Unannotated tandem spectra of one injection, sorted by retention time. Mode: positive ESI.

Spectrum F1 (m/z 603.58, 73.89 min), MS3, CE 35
mass/charge: 193.471,247.386,325.557,339.450,559.789
rel. int.: 65,100,78,83,53

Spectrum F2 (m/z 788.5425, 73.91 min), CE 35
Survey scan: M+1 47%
mass/charge: 603.514,604.612,627.518,691.564
rel. int.: 50,100,4,3

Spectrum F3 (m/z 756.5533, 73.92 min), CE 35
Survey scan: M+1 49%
mass/charge: 339.110,461.812,468.436,476.500,496.519,542.186,590.018,626.038,629.821,738.100
rel. int.: 49,54,84,70,91,42,40,40,67,100

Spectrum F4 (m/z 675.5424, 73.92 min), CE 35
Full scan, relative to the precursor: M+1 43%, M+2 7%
mass/charge: 321.326,454.761,491.068,513.307,586.966,621.765,650.776,651.631,656.844,657.570
rel. int.: 11,14,17,38,11,16,16,15,17,100

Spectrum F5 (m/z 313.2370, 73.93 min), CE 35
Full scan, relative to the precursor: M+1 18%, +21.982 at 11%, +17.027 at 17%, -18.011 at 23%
mass/charge: 209.029,227.043,259.235,277.303,295.118
rel. int.: 3,14,6,43,100

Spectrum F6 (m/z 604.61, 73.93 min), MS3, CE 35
mass/charge: 175.191,262.212,263.365,265.272,266.508,267.240,320.325,333.170,390.152,530.619
rel. int.: 18,24,23,100,18,15,25,21,18,29

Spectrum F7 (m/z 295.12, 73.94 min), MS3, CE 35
mass/charge: 209.124,241.294,259.238,277.252
rel. int.: 3,3,11,100

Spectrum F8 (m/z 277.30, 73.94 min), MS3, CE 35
mass/charge: 121.130,135.060,149.224,175.113,195.186,207.167,221.234,231.170,241.143,259.237
rel. int.: 24,46,35,28,16,21,24,13,27,100

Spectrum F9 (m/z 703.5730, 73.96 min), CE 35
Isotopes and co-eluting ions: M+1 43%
mass/charge: 626.411,685.540,686.548
rel. int.: 3,100,27

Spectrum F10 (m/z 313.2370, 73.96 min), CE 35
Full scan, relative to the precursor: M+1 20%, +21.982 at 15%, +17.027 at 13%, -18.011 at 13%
mass/charge: 209.107,227.081,277.223,295.218
rel. int.: 4,13,45,100

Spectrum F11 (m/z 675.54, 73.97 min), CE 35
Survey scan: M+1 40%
mass/charge: 365.083,505.999,513.393,559.456,571.127,637.380,640.156,657.483,658.091,668.685
rel. int.: 10,16,29,16,15,20,19,100,12,15

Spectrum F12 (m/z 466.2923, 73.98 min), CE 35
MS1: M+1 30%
mass/charge: 184.023,448.355
rel. int.: 13,100

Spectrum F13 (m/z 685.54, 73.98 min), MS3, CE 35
mass/charge: 516.259,626.250
rel. int.: 61,100

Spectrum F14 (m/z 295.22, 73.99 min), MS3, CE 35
mass/charge: 241.262,259.245,277.173
rel. int.: 7,8,100

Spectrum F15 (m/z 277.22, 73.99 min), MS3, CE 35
mass/charge: 135.145,149.059,163.161,174.945,195.150,207.115,221.198,235.091,241.159,259.313
rel. int.: 25,48,26,23,29,17,14,16,44,100

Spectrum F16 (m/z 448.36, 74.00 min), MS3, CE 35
mass/charge: 180.819,389.316
rel. int.: 4,100

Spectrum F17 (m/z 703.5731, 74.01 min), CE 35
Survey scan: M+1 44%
mass/charge: 375.045,685.479,686.561
rel. int.: 4,100,22

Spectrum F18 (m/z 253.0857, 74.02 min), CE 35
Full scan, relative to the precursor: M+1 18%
mass/charge: 133.063,140.979,150.983,151.911,169.112,183.038,184.951,192.875,235.230,237.972
rel. int.: 9,7,100,15,7,14,10,9,15,17

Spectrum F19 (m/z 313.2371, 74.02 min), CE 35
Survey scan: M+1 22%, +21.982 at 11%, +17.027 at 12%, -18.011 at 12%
mass/charge: 209.128,227.053,259.230,277.275,295.105
rel. int.: 4,12,4,42,100

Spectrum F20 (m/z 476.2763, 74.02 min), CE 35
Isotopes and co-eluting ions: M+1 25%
mass/charge: 335.240,458.319
rel. int.: 100,6

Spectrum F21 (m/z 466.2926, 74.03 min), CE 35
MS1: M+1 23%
mass/charge: 183.984,448.419
rel. int.: 17,100

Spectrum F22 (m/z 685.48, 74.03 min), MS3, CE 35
mass/charge: 264.298,502.722,600.435,611.559,626.246,626.862,649.963
rel. int.: 5,52,4,5,100,10,7

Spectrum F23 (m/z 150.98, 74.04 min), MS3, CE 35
mass/charge: 133.007
rel. int.: 100

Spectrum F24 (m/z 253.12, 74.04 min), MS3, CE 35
mass/charge: 73.037,182.344,226.024
rel. int.: 40,100,31

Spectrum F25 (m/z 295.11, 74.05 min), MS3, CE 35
mass/charge: 173.189,241.095,259.247,277.233
rel. int.: 6,8,9,100

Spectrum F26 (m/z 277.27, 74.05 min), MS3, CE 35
mass/charge: 121.028,135.050,149.138,163.205,195.169,199.094,207.212,235.337,241.199,259.162
rel. int.: 21,32,61,26,30,15,25,16,86,100

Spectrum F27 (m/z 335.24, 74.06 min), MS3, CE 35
mass/charge: 109.038,119.072,133.139,135.062,145.109,146.997,161.127,173.128,187.213,261.325
rel. int.: 28,32,32,44,30,31,38,62,41,100

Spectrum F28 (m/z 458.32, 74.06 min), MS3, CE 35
mass/charge: 154.841,233.514,243.357,261.328,287.322,293.133,298.710,304.345,415.190,440.614
rel. int.: 7,6,6,60,23,12,12,6,100,5

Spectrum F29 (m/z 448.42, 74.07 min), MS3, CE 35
mass/charge: 180.965,253.190,389.271
rel. int.: 3,3,100

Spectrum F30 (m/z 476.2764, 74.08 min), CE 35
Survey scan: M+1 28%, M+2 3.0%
mass/charge: 335.251,458.253
rel. int.: 100,6

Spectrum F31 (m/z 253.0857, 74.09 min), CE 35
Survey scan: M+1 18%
mass/charge: 150.939,151.940,166.879,196.151,197.110,207.094,224.800,235.265,238.162,239.057
rel. int.: 100,11,7,5,9,11,19,20,53,6

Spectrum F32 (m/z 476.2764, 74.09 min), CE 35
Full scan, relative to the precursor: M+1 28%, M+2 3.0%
mass/charge: 335.271,336.277,459.261
rel. int.: 22,100,6

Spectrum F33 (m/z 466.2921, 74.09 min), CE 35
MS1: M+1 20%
mass/charge: 184.080,448.357
rel. int.: 17,100

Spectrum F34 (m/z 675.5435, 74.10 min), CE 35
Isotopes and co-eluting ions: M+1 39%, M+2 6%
mass/charge: 273.951,318.209,353.244,404.365,431.052,472.277,513.390,601.333,623.432,657.547
rel. int.: 19,12,15,16,13,21,19,15,11,100

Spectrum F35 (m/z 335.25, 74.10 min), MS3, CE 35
mass/charge: 108.993,121.045,135.155,145.081,149.076,159.005,161.073,173.182,243.205,261.343
rel. int.: 41,51,38,35,47,32,62,50,41,100

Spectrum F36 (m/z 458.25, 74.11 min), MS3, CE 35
mass/charge: 149.187,243.266,261.237,293.182,304.490,347.992,373.037,413.202,415.277,440.188
rel. int.: 6,7,48,7,9,7,10,6,100,16

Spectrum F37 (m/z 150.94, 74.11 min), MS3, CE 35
mass/charge: 123.146
rel. int.: 100

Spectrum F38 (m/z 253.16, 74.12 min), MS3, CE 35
mass/charge: 225.271
rel. int.: 100

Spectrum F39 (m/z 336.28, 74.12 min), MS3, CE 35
mass/charge: 109.089,133.040,134.253,136.077,159.839,161.172,174.177,188.187,244.275,262.262
rel. int.: 35,33,28,34,63,26,34,38,28,100

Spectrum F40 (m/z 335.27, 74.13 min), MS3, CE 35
mass/charge: 123.152,125.908,133.249,146.936,173.266,175.048,197.287,243.312,261.631
rel. int.: 56,70,76,64,100,31,40,23,38

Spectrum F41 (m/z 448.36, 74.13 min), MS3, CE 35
mass/charge: 389.277
rel. int.: 100

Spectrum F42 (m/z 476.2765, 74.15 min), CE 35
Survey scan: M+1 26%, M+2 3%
mass/charge: 335.370,458.263
rel. int.: 100,6

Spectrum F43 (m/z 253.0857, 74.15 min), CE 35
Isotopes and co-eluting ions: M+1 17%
mass/charge: 129.014,151.039,152.015,167.048,196.946,217.202,223.074,225.242,235.265,238.093
rel. int.: 12,100,13,7,7,4,7,16,16,16

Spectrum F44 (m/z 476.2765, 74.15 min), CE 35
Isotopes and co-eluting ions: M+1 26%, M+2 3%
mass/charge: 335.406,336.379,459.264
rel. int.: 27,100,7

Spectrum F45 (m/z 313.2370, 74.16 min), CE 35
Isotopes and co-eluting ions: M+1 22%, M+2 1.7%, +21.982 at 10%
mass/charge: 227.001,228.076,260.094,278.255,283.184,296.096,297.139
rel. int.: 5,15,3,37,4,100,3

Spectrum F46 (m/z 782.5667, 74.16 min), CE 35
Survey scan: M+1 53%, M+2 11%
mass/charge: 262.074,609.384,634.342,669.576,687.802,715.054,722.651,746.157,753.328,764.532
rel. int.: 35,42,23,21,66,31,45,50,100,77

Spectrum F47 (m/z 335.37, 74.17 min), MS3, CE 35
mass/charge: 118.928,120.986,131.036,133.050,135.055,145.012,161.109,173.059,187.140,261.284
rel. int.: 55,56,51,50,82,60,68,79,50,100

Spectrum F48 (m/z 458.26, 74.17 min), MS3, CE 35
mass/charge: 154.912,243.219,261.301,274.949,304.439,355.039,372.976,392.468,415.244,440.263
rel. int.: 15,18,5,6,14,7,5,7,100,10

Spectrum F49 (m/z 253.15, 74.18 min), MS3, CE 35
mass/charge: 224.955
rel. int.: 100

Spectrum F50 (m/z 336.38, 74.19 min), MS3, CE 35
mass/charge: 130.824,134.999,144.977,145.941,147.081,159.980,188.008,244.269,262.354,318.371
rel. int.: 42,48,44,41,43,35,52,60,100,39

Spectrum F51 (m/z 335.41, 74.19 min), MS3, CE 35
mass/charge: 102.987,121.006,130.947,133.311,145.239,149.122,158.970,163.232,243.162,261.471
rel. int.: 51,30,49,28,100,25,46,30,29,65

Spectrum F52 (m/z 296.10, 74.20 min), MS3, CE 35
mass/charge: 105.691,148.861,190.300,206.878,210.003,242.111,254.218,260.304,278.222
rel. int.: 3,4,3,5,4,9,3,17,100

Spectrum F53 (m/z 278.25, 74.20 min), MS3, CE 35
mass/charge: 149.408,157.192,162.143,175.644,187.608,209.133,222.110,235.694,242.267,260.179
rel. int.: 59,31,81,52,73,35,45,35,64,100

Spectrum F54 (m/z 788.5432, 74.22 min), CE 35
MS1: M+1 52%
mass/charge: 603.599
rel. int.: 100

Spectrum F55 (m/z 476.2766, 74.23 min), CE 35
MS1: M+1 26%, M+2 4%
mass/charge: 335.254,336.281,459.292
rel. int.: 26,100,9

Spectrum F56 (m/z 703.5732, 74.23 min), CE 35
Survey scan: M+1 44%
mass/charge: 363.078,548.033,564.442,628.400,643.559,646.516,658.938,686.558,687.666,690.034
rel. int.: 14,18,11,11,11,11,13,60,100,10

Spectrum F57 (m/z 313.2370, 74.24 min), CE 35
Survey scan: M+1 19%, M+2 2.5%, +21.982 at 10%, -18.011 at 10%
mass/charge: 210.047,228.044,278.173,283.030,296.141,297.142
rel. int.: 3,15,33,3,100,5

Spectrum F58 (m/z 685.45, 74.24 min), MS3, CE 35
mass/charge: 357.314,502.864,611.259
rel. int.: 100,59,42

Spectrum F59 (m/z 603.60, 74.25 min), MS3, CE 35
mass/charge: 167.526,245.190,263.297,265.408,319.243,321.168,339.211,341.303,529.514,547.646
rel. int.: 22,31,88,100,83,23,26,20,67,21

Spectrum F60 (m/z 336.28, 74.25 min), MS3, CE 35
mass/charge: 120.340,122.085,131.124,132.874,135.267,146.012,161.337,188.070,262.245,318.291
rel. int.: 43,85,69,47,88,47,76,47,100,44

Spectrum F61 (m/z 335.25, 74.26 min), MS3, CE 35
mass/charge: 104.970,120.942,133.013,135.112,146.896,159.036,161.179,173.143,187.134,261.263
rel. int.: 29,32,50,48,29,31,59,59,30,100

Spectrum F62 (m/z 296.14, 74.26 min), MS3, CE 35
mass/charge: 164.317,254.884,260.290,278.250
rel. int.: 5,4,4,100

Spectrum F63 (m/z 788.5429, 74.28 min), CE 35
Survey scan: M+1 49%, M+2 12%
mass/charge: 603.511
rel. int.: 100

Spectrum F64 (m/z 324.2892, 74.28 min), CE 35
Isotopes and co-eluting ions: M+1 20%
mass/charge: 212.198,245.217,268.183,306.285,307.305
rel. int.: 4,4,42,5,100

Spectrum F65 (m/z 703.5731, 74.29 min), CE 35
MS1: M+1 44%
mass/charge: 220.304,375.211,686.540,687.741
rel. int.: 15,8,65,100

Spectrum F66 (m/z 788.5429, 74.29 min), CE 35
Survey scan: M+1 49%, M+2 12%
mass/charge: 603.543,604.554
rel. int.: 64,100

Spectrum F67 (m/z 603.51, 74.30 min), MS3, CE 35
mass/charge: 235.099,247.307,263.319,265.256,277.334,285.236,303.263,319.428,341.270,529.442
rel. int.: 24,56,56,100,12,15,27,27,42,46

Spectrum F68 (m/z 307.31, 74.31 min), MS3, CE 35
mass/charge: 95.003,109.012,122.973,135.166,187.060,191.069,201.142,237.167,245.258,289.331
rel. int.: 100,44,42,44,38,37,35,55,48,55

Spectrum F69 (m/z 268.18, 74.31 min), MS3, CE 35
mass/charge: 212.061,252.267
rel. int.: 100,7

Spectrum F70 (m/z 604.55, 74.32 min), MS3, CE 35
mass/charge: 206.985,245.033,263.362,265.160,301.401,319.458,321.115,341.382,512.584,530.870
rel. int.: 38,60,100,52,49,53,31,100,31,64

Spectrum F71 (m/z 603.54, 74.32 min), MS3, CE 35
mass/charge: 247.387,265.507,319.253,378.529
rel. int.: 100,19,58,99

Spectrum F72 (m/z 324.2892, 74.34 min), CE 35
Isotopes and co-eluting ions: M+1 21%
mass/charge: 268.199,307.345
rel. int.: 22,100

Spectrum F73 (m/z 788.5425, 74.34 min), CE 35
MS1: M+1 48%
mass/charge: 603.510
rel. int.: 100

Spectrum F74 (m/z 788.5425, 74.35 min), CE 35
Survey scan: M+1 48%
mass/charge: 603.660,604.565
rel. int.: 47,100

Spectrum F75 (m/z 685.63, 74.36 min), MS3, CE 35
mass/charge: 502.486,516.632,626.525
rel. int.: 28,24,100

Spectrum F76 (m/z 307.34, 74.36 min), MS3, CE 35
mass/charge: 95.043,109.039,122.991,137.086,149.097,163.117,164.992,187.075,245.130,289.221
rel. int.: 82,69,61,61,79,63,63,79,56,100

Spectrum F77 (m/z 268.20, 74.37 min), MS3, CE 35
mass/charge: 212.073
rel. int.: 100

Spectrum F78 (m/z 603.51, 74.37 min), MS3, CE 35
mass/charge: 174.936,177.076,265.169,267.467,277.254,303.422,319.064,341.408,511.579,529.994
rel. int.: 15,58,21,32,48,28,100,46,32,18

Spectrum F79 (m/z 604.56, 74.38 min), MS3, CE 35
mass/charge: 175.348,200.876,263.151,264.306,265.328,301.424,319.410,339.315,446.748,548.617
rel. int.: 17,34,19,19,100,30,33,57,24,25

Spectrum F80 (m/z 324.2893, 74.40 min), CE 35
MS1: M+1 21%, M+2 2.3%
mass/charge: 268.223,307.297
rel. int.: 20,100

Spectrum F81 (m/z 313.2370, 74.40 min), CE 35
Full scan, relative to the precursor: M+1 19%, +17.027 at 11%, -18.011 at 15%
mass/charge: 209.195,227.025,259.198,277.265,295.121
rel. int.: 3,13,4,45,100

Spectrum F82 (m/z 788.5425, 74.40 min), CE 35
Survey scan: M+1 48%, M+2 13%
mass/charge: 603.586,604.595
rel. int.: 46,100

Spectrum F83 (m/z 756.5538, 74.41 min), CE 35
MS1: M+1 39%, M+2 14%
mass/charge: 385.331,397.452,478.200,496.412,598.515,615.501,673.509,720.336,738.449,743.398
rel. int.: 66,36,36,45,39,36,49,37,54,100

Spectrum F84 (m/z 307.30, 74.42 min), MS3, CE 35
mass/charge: 94.960,108.933,131.036,134.893,137.059,151.107,159.044,187.282,245.365,289.342
rel. int.: 100,61,50,57,75,74,51,66,81,68

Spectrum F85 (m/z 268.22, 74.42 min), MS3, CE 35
mass/charge: 212.131
rel. int.: 100

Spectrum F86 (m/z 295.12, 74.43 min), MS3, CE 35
mass/charge: 172.996,221.116,241.262,259.243,277.267
rel. int.: 4,4,3,13,100

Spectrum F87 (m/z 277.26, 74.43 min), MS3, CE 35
mass/charge: 134.940,149.047,163.148,170.943,189.281,206.994,221.191,231.059,241.204,259.342
rel. int.: 29,24,38,14,17,17,19,18,49,100

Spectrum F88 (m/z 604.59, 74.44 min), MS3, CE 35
mass/charge: 187.155,188.268,263.261,264.361,265.291,266.369,319.320,320.446,341.630,463.258
rel. int.: 43,26,100,37,53,34,16,31,36,18

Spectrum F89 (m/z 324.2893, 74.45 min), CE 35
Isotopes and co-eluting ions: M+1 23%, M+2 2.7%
mass/charge: 268.086,269.183,307.184,308.294
rel. int.: 5,13,26,100

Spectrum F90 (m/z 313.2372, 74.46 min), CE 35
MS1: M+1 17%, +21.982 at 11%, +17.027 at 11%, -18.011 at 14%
mass/charge: 227.070,277.197,295.218
rel. int.: 7,29,100

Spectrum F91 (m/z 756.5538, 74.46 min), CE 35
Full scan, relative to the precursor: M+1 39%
mass/charge: 302.373,419.981,476.293,518.334,613.847,662.748,702.897,710.563,738.203,739.222
rel. int.: 72,46,69,100,92,52,69,47,79,81

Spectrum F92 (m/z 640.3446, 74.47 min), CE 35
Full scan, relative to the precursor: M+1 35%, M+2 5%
mass/charge: 220.095,268.030,286.027,304.149,538.400,555.810,556.431,586.308,604.237,622.212
rel. int.: 15,12,57,55,6,7,33,8,45,100

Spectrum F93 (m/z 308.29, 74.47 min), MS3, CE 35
mass/charge: 95.009,95.953,109.156,123.083,136.995,164.231,173.927,238.151,246.282,290.235
rel. int.: 76,74,82,77,63,59,64,69,98,100

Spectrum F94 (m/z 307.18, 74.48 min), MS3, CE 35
mass/charge: 147.137,154.999,187.071,190.789,195.269,197.294,201.350,250.979,279.173,288.699
rel. int.: 46,62,100,44,43,57,43,44,52,51

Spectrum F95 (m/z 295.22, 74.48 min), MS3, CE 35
mass/charge: 181.155,221.178,241.244,259.175,277.234
rel. int.: 3,5,4,10,100

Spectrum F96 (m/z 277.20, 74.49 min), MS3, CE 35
mass/charge: 135.070,147.031,163.117,177.088,181.125,193.200,195.190,217.090,241.126,259.235
rel. int.: 93,27,46,17,18,26,28,20,41,100

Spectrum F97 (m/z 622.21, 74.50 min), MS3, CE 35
mass/charge: 219.966,268.188,285.978,337.301,556.202,563.433,568.496,586.209,604.287
rel. int.: 23,4,20,30,100,4,15,4,28

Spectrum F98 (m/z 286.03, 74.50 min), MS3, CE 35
mass/charge: 94.079,170.184,188.112,207.702,220.007,250.095,268.009
rel. int.: 5,20,8,8,100,67,81

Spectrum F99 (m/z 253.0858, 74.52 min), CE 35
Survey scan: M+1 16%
mass/charge: 128.938,150.951,151.927,160.863,166.934,169.038,185.052,225.082,235.198,237.963
rel. int.: 11,100,15,6,8,14,5,14,34,7

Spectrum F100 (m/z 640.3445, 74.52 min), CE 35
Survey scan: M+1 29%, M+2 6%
mass/charge: 220.043,286.083,304.034,337.341,538.290,556.292,586.159,603.406,604.344,622.247
rel. int.: 22,29,46,35,4,74,9,5,45,100

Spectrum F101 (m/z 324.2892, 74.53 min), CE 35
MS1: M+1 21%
mass/charge: 268.157,269.217,307.268,308.315
rel. int.: 3,12,20,100

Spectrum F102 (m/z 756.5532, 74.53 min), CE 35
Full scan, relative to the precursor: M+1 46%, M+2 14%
mass/charge: 324.383,415.278,478.500,554.277,594.489,625.232,664.627,710.401,735.556
rel. int.: 16,48,90,17,100,18,37,27,78

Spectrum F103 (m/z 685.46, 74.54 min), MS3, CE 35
mass/charge: 239.693,247.130,264.410,502.559,516.356,564.971,626.046,626.662,657.664
rel. int.: 12,9,57,100,11,25,53,38,16

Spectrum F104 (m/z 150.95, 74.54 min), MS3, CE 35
mass/charge: 106.611,123.212
rel. int.: 42,100

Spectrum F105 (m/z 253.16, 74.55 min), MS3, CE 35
mass/charge: 151.049
rel. int.: 100

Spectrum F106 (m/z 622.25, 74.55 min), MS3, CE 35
mass/charge: 220.134,250.077,267.876,286.070,337.412,538.375,556.261,586.237,603.792,604.416
rel. int.: 23,4,6,20,25,11,100,13,12,33

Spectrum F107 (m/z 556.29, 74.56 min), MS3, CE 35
mass/charge: 213.588,220.005,240.425,337.281,422.359,538.531
rel. int.: 7,100,6,52,3,26

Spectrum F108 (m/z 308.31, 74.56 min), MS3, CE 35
mass/charge: 107.046,109.004,109.966,121.279,123.233,162.147,164.106,188.193,237.437,290.305
rel. int.: 45,97,51,58,50,58,64,100,44,65

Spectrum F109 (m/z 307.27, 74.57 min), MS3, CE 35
mass/charge: 109.101,118.941,137.117,150.996,170.992,173.152,205.150,245.231,278.959,289.247
rel. int.: 77,44,66,42,53,43,83,100,39,80

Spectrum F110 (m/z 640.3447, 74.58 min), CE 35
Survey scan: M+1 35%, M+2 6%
mass/charge: 220.089,268.022,286.095,304.160,337.338,556.142,586.237,604.128,622.182
rel. int.: 17,10,27,27,16,72,11,38,100

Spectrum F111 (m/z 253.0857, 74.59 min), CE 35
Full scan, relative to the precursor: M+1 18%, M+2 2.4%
mass/charge: 129.095,151.051,151.982,167.151,193.085,224.090,225.070,235.078,238.218,253.084
rel. int.: 11,100,16,6,5,11,12,21,26,72

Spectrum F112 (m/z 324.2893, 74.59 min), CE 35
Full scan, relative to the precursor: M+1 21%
mass/charge: 269.167,307.227,308.302
rel. int.: 14,17,100

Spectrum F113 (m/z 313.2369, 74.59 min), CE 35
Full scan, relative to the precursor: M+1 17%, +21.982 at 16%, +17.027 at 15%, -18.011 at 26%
mass/charge: 227.089,277.241,295.152
rel. int.: 5,30,100

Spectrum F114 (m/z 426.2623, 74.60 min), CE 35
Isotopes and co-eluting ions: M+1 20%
mass/charge: 285.194,365.145,408.218
rel. int.: 44,4,100

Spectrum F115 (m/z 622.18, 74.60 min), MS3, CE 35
mass/charge: 219.972,250.041,268.048,286.183,337.405,538.431,556.253,586.160,603.782,604.400
rel. int.: 15,7,3,16,24,9,100,14,10,14

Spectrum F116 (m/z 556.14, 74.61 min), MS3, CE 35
mass/charge: 220.059,337.311,538.335
rel. int.: 86,100,30

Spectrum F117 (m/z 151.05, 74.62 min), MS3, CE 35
mass/charge: 94.984
rel. int.: 100

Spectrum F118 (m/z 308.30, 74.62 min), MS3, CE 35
mass/charge: 94.863,110.262,112.090,138.241,151.339,152.106,160.224,188.213,206.353,230.171
rel. int.: 100,59,78,59,97,77,94,59,78,42

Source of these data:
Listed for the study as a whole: food metagenome, blank sample
Acquired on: LTQ-FT (Thermo Fisher Scientific)
Sample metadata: organism: food metagenome; food: Bread
Title: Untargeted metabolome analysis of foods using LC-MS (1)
